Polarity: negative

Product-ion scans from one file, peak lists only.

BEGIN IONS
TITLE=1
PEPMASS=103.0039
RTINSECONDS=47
59.0133 100
103.0039 6
END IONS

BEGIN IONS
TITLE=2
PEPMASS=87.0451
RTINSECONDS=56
87.0451 100
85.0294 28
END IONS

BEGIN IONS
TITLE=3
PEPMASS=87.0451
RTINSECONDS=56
87.0450 100
57.0340 82
END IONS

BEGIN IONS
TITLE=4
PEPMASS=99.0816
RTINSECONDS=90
81.9529 100
69.0342 66
END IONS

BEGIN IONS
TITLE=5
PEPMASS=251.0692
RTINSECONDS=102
148.5743 100
END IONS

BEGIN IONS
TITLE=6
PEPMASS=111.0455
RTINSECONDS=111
83.0501 100
111.0455 77
END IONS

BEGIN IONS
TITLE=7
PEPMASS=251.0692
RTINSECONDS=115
215.0926 100
201.0771 63
159.0666 59
187.0615 51
231.0874 40
96.9602 28
203.0928 26
217.0719 25
245.0667 23
169.0509 19
125.0611 19
251.0692 18
171.0666 18
157.0509 17
187.0978 15
213.0772 15
229.0718 14
185.0458 13
END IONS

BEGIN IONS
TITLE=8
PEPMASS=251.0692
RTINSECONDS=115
131.0353 100
148.5728 79
96.9601 67
66.0336 61
92.1911 61
END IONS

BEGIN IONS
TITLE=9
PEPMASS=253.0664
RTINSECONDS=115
185.0460 100
66.0330 84
END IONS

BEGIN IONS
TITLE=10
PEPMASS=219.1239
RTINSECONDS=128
185.0822 100
217.0719 67
203.0928 51
201.0772 50
185.0460 39
96.9602 39
171.0667 24
125.0612 20
169.0510 19
187.0615 19
157.0509 19
115.0405 18
183.0666 18
199.0615 17
116.9290 16
159.0666 15
213.0772 13
167.0717 12
END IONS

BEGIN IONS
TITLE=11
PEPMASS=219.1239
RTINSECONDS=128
219.1240 100
201.0771 29
73.0292 22
87.0087 21
157.0873 14
125.0612 13
87.0450 10
109.0662 8
139.0770 8
88.0119 7
END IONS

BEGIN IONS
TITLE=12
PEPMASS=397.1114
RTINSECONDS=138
209.0435 100
191.0330 18
187.0615 16
163.0380 9
397.1137 6
210.0468 5
165.0536 4
115.0404 3
END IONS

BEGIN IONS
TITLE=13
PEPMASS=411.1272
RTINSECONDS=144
209.0434 100
191.0330 13
411.1281 13
187.0614 12
163.0381 5
210.0465 4
165.0535 3
201.0773 3
END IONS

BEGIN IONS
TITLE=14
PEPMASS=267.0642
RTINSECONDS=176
231.0881 100
199.0613 95
111.0822 59
95.0505 54
END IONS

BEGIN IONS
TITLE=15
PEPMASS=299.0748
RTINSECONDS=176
115.0405 100
139.0769 82
183.0666 35
201.0772 29
231.0877 25
95.0503 23
96.9698 21
157.0509 19
299.0748 18
71.0499 16
121.0663 13
127.0406 13
83.0500 13
66.0330 13
113.0249 12
85.0294 12
225.0385 11
113.0612 11
END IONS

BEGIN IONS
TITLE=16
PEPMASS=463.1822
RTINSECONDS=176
115.0406 100
231.0878 73
139.0771 55
183.0668 39
END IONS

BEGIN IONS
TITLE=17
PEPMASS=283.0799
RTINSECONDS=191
215.0926 100
229.0719 57
201.0772 51
231.0875 39
213.0772 33
185.0822 24
96.9602 18
141.0562 17
167.0717 15
97.0660 14
171.0667 14
183.0666 12
216.0960 11
199.0615 11
116.9289 8
157.0509 8
230.0753 6
139.0769 6
END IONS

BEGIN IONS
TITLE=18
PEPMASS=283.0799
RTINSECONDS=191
215.0927 100
283.0802 53
153.0925 7
135.0820 6
216.0958 5
66.0318 4
75.0084 4
END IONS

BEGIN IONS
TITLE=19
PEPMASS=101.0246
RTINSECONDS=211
57.0341 100
101.0246 12
END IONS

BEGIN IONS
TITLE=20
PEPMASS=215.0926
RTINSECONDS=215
59.0133 100
137.0612 52
215.0927 37
197.0823 18
97.0296 8
153.0925 8
135.0820 5
138.0645 5
109.0662 4
57.0341 4
145.0511 3
END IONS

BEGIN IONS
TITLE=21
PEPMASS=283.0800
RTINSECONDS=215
215.0927 100
59.0133 25
137.0612 21
197.0822 13
283.0803 9
216.0963 4
237.0753 4
153.0926 3
66.0327 3
END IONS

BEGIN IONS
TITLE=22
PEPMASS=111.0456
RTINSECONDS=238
111.0456 100
83.0501 67
END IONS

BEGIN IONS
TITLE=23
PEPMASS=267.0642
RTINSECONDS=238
267.0647 100
66.0323 66
151.0771 66
END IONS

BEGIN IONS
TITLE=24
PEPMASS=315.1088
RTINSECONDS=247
215.0927 100
201.0773 50
213.0773 39
96.9603 20
315.1088 19
217.0720 18
189.0772 17
185.0823 15
183.0666 15
231.0876 14
197.0823 12
115.0405 11
261.0980 11
116.9290 11
203.0929 11
216.0961 11
145.0511 11
151.0769 11
END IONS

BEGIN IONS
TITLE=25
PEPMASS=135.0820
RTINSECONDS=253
135.0820 100
134.8951 95
134.8657 41
135.0456 22
134.0477 17
END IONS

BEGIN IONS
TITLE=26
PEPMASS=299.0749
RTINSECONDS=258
115.0405 100
139.0769 84
183.0666 54
201.0772 50
151.0768 32
95.0503 15
59.0133 13
124.0535 13
231.0877 12
299.0753 12
215.0933 12
83.0500 12
71.0499 12
127.0405 11
97.0296 11
96.9699 11
121.0663 10
57.0340 10
END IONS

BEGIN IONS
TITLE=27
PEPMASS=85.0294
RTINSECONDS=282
85.0294 100
67.0184 4
END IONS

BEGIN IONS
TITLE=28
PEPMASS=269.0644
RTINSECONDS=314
201.0772 100
185.0822 27
167.0717 20
115.0405 16
169.0510 16
125.0612 12
96.9602 11
215.0926 11
202.0806 10
269.0644 9
199.0980 8
141.0926 8
157.0510 7
217.1083 6
159.0667 6
203.0928 6
116.9290 5
201.1133 5
END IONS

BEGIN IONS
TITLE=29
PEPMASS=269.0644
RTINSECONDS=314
201.0772 100
115.0405 87
169.0511 35
125.0612 33
59.0133 31
127.0016 12
71.0499 10
99.0089 7
269.0644 7
202.0808 5
83.0501 4
97.0296 3
127.0403 3
66.0315 3
111.0092 3
97.0660 3
END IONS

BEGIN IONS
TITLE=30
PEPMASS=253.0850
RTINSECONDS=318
125.0612 100
73.0292 48
185.0823 30
253.0853 9
143.0719 6
141.0925 6
126.0647 4
85.0294 3
END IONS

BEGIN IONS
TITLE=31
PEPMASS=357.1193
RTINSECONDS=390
115.0404 100
111.0455 100
201.0773 91
183.0667 75
357.1198 68
173.0460 37
187.0613 34
129.0561 23
313.1296 19
127.0406 17
125.0612 16
83.0500 15
66.0298 15
END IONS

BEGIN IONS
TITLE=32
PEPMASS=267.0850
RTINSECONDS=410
199.0979 100
267.0851 21
137.0975 8
181.0873 6
200.1014 6
155.1083 4
END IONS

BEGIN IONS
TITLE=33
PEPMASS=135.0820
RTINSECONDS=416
135.0820 100
134.8658 95
134.8951 39
135.0457 19
134.0475 17
END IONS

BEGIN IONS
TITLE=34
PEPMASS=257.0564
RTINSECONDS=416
199.0979 100
257.0566 33
181.0873 16
59.0133 11
73.0291 9
155.1083 9
137.0976 7
END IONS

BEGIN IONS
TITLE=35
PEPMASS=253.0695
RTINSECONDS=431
185.0822 100
199.0979 24
186.0856 10
171.0667 8
215.0927 8
253.0695 5
201.0772 5
185.0462 5
96.9602 4
123.0820 3
187.0615 3
199.0616 3
END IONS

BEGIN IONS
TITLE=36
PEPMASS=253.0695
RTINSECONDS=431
185.0822 100
123.0819 23
253.0695 16
141.0925 5
186.0855 4
END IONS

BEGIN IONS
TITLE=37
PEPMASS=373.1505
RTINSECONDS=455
187.0615 100
191.0929 45
115.0404 40
373.1508 30
199.0978 26
125.0612 23
201.0772 19
143.0716 14
59.0133 9
183.0666 8
188.0649 8
127.0405 7
169.0508 7
173.0823 7
71.0498 7
111.0456 6
129.0563 6
83.0500 6
END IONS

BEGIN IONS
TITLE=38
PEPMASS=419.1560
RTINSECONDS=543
187.0615 100
115.0404 25
125.0612 20
143.0719 18
59.0133 14
201.0772 14
203.0932 11
61.9878 10
66.0287 8
73.0292 8
85.0294 7
169.0877 7
109.0664 7
171.0667 6
188.0649 6
END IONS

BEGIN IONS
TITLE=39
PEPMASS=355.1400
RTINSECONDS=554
169.0874 100
125.0976 42
215.0927 23
199.0979 15
201.0772 11
187.0615 11
170.0908 10
185.0822 9
355.1400 9
96.9602 8
157.0510 7
171.0667 7
237.0747 7
112.9861 7
115.0405 5
203.0929 5
185.0459 5
229.0719 5
END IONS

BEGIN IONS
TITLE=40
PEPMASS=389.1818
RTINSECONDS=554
389.1819 100
201.0773 90
115.0405 85
59.0133 49
97.0660 43
199.0979 42
171.0667 38
187.0616 36
139.0768 36
109.0663 25
125.0611 25
157.0873 24
57.0340 18
66.0302 17
185.0821 16
203.0930 16
73.0292 16
129.0562 14
END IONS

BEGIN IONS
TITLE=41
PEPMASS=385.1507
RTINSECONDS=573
97.0660 100
199.0979 54
185.0458 46
115.0404 19
71.0499 12
385.1522 12
201.0773 10
215.0927 10
125.0611 8
187.0616 7
139.0770 7
59.0133 6
185.0824 6
98.0692 5
95.0503 5
367.1764 5
99.0452 5
109.0663 5
END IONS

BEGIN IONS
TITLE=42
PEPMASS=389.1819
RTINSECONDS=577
215.0927 100
199.0980 64
187.0616 56
201.0773 56
389.1819 42
199.0617 42
185.0823 40
169.0875 36
371.1713 35
96.9603 27
387.1664 26
157.0510 26
112.9861 26
171.0668 25
385.1870 24
203.0929 22
357.1558 22
185.0460 21
END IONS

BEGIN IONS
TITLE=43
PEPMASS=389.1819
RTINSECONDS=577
201.0772 100
389.1823 88
157.0873 65
173.0821 42
203.0930 34
187.0615 34
171.0667 33
97.0660 31
115.0405 27
73.0292 26
185.0825 24
59.0134 24
109.0663 18
139.0769 17
111.0455 16
71.0135 16
143.0718 15
113.0247 15
END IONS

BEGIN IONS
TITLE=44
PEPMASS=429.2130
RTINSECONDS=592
199.0977 100
365.1969 68
115.0405 34
167.0718 34
71.0498 31
95.0503 22
429.2130 22
157.0510 19
201.0773 19
59.0133 18
139.0768 17
66.0300 17
END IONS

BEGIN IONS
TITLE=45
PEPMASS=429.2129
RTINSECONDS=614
199.0979 100
95.0503 33
365.1971 32
157.0510 29
167.0717 23
71.0499 20
113.0612 18
139.0768 12
99.0453 12
229.0718 12
59.0133 11
115.0405 10
66.0294 9
111.0455 5
123.0456 5
137.0976 5
185.0822 5
97.0659 4
END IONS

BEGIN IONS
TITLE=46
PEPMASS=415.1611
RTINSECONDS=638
199.0979 100
415.1611 64
187.0615 50
215.0927 50
201.0772 49
401.1817 47
185.0822 44
171.0667 38
183.1030 38
369.1555 38
169.0874 37
157.0510 36
112.9861 36
385.1869 30
229.0719 29
199.0616 29
115.0405 29
96.9602 27
END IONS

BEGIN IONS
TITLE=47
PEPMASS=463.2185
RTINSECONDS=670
215.0925 100
125.0610 26
61.9879 25
73.0292 12
109.0662 12
66.0288 12
59.0133 11
135.0820 9
197.0823 8
75.0085 7
199.0980 7
71.0134 6
153.0925 5
END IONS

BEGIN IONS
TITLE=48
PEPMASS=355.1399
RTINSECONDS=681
199.0978 100
355.1399 62
201.0771 52
185.0822 49
169.0874 38
171.0667 36
215.0926 36
187.0615 33
112.9860 29
187.0978 29
115.0404 25
183.1029 25
96.9602 21
174.9564 20
203.0928 19
157.0509 19
215.0101 17
183.0665 17
END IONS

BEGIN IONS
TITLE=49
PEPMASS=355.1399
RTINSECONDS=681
187.0614 100
355.1400 85
185.0821 26
123.0819 12
143.0716 9
141.0925 9
125.0610 8
59.0133 8
337.1660 5
66.0286 4
171.0666 4
END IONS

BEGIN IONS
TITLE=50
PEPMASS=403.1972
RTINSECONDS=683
199.0978 100
383.1712 68
201.0771 55
399.2023 53
185.0822 53
403.1971 49
215.0926 42
385.1868 42
169.0874 38
171.0667 37
187.0615 35
355.1399 35
112.9860 31
115.0404 27
183.1029 25
401.1816 24
187.0978 24
371.1710 24
END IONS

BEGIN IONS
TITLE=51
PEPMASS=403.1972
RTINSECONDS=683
201.0771 100
403.1973 37
169.0874 28
157.0874 20
115.0404 17
125.0611 16
139.0770 16
73.0291 15
109.0662 15
59.0133 15
187.0616 15
151.0768 14
199.0978 14
233.0667 13
97.0660 12
66.0288 11
71.0135 10
203.0929 9
END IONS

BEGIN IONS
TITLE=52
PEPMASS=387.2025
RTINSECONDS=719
169.0874 100
387.2024 69
187.0613 60
185.0822 39
125.0976 38
125.0610 34
115.0404 29
59.0133 25
263.1653 25
143.0718 22
73.0292 20
193.1237 19
201.0773 17
203.0930 17
123.0820 16
355.1777 14
111.0820 13
57.0340 13
END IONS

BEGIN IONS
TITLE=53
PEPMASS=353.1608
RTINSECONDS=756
215.0927 100
201.0772 37
203.0929 34
169.0874 31
199.0979 27
353.1608 24
185.0822 24
151.0405 21
185.0459 17
229.0719 15
112.9861 12
157.0510 11
187.0615 11
216.0960 11
183.1030 10
125.0976 10
174.9564 9
199.0616 8
END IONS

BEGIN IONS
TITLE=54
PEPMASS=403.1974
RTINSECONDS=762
73.0292 100
169.0873 67
201.0772 59
185.0822 49
203.0929 33
125.0976 28
157.0874 28
111.0456 27
403.1978 24
155.0717 21
105.0712 20
199.0981 19
59.0133 17
139.0768 16
125.0612 15
97.0659 14
115.0404 14
111.0819 13
END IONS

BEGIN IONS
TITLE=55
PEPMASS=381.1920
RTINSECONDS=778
199.0980 100
169.0874 42
187.0616 40
381.1920 27
201.0772 26
185.0823 24
214.1452 24
197.1187 20
183.1030 19
112.9861 19
215.0927 19
174.9565 14
369.1920 14
297.1709 13
125.0976 12
215.0102 12
157.0510 12
200.1013 11
END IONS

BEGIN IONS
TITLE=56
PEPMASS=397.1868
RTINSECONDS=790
169.0874 100
199.0980 58
185.0823 43
201.0772 37
215.0927 36
201.1136 36
112.9861 35
125.0976 34
187.0616 32
174.9564 25
183.1030 23
385.1870 23
367.1763 22
229.0719 22
215.0103 20
397.1868 20
157.0510 20
387.2026 20
END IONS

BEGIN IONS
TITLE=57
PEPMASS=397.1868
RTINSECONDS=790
397.1861 100
199.0979 86
169.0876 36
71.0499 34
66.0285 32
213.0773 30
198.0903 29
END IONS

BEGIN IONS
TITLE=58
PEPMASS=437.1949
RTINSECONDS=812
199.0978 100
181.0875 12
155.1082 10
73.0292 9
66.0281 8
183.1029 7
200.1013 7
137.0976 5
57.0340 4
123.0820 4
165.0924 3
109.0661 3
END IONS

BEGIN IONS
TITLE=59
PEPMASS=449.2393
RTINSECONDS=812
187.0616 100
199.0980 49
367.1763 44
215.0927 40
169.0874 37
449.2394 36
371.2076 30
183.1030 27
229.1083 25
437.1949 24
185.0823 22
112.9861 22
167.0718 19
201.0773 19
447.2237 18
174.9565 14
369.1920 14
115.0405 13
END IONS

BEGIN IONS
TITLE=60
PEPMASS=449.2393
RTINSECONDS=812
109.0662 100
183.1030 100
201.1136 80
165.0924 38
73.0292 35
449.2403 15
61.9878 12
127.0406 10
59.0133 9
110.0696 8
199.0982 8
137.0976 5
105.0713 4
184.1064 4
203.1290 4
85.0294 4
66.0286 4
101.0610 4
END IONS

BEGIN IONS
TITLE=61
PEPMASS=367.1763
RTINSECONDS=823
367.1762 100
215.0926 49
203.0928 37
169.0874 36
201.0772 27
199.0979 27
185.0822 24
183.1029 15
201.1136 15
157.0510 13
112.9861 13
125.0976 12
187.0615 11
229.0719 10
339.1813 10
174.9564 9
171.0667 8
355.1764 8
END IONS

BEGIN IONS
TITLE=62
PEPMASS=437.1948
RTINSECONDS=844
169.0874 100
199.0979 63
229.1083 36
351.1815 32
437.1949 29
125.0976 28
185.0823 27
112.9861 26
383.2077 25
215.0927 19
174.9565 18
201.0773 18
183.1030 18
385.1870 17
417.1768 16
187.0616 16
215.0103 14
401.1818 12
END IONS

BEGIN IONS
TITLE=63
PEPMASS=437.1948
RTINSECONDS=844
199.0979 100
181.0874 15
155.1082 10
123.0818 7
73.0291 5
58.0055 5
200.1015 5
135.0820 4
66.0272 3
165.0927 3
137.0975 3
END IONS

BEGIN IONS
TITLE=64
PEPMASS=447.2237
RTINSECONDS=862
215.0927 100
199.0979 96
169.0874 73
183.1030 49
185.0822 45
447.2237 42
112.9861 40
187.0615 34
201.0772 32
174.9564 27
125.0976 23
215.0103 21
115.0405 19
201.1136 18
383.2076 18
157.0510 18
183.0666 17
171.0667 16
END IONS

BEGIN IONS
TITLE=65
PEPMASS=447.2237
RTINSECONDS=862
199.0980 100
109.0662 85
59.0133 35
73.0291 26
61.9878 21
137.0974 18
183.1029 17
66.0278 12
165.0925 12
END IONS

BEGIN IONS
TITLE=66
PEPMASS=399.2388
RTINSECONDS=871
369.1919 100
199.0979 70
169.0874 58
185.0823 52
112.9861 49
215.0927 43
183.1030 34
174.9564 33
201.0772 31
187.0616 29
203.0929 26
399.2388 25
215.0102 22
385.1870 21
370.1953 20
96.9602 19
115.0405 17
141.0562 17
END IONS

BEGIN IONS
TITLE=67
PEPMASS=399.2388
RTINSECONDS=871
148.5626 100
66.0280 92
123.0821 91
END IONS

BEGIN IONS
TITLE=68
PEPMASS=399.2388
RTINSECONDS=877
369.1919 100
199.0979 76
215.0927 49
169.0874 43
185.0822 28
183.1029 27
112.9861 25
353.1971 24
370.1952 19
383.2076 19
201.0772 18
187.0615 18
399.2387 18
174.9564 17
339.1814 15
125.0976 14
383.1713 13
215.0102 12
END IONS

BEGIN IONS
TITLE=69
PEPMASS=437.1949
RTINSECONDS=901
199.0979 100
229.1083 32
437.1949 30
169.0874 21
112.9861 19
355.1764 14
185.0822 14
183.1030 13
174.9564 12
399.2025 11
203.0929 10
267.1603 10
215.0927 10
201.0772 10
200.1013 10
215.0102 9
171.0667 9
125.0976 8
END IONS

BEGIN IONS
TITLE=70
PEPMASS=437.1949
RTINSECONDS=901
199.0979 100
181.0874 15
155.1082 10
66.0273 6
73.0291 6
137.0978 5
200.1015 4
123.0820 4
END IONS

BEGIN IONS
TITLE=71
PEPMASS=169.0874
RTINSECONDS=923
125.0976 100
97.0660 18
169.0874 13
123.0820 10
126.1009 9
107.0869 8
151.0769 5
END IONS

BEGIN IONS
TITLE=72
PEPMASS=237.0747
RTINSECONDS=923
169.0873 100
125.0976 87
151.0770 4
END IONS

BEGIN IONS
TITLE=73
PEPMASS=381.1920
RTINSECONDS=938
199.0979 100
112.9861 24
353.1972 20
169.0874 18
353.2335 17
174.9564 16
185.0822 13
381.1920 12
201.0772 12
215.0102 11
183.1030 10
200.1013 10
215.0927 10
187.0616 8
115.0405 7
96.9602 7
115.9211 6
367.2127 6
END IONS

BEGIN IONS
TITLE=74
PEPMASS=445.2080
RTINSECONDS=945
199.0980 100
71.0499 82
155.1083 27
181.0874 21
137.0975 17
139.0769 13
95.0503 9
109.0664 7
66.0267 6
200.1018 3
127.0771 3
END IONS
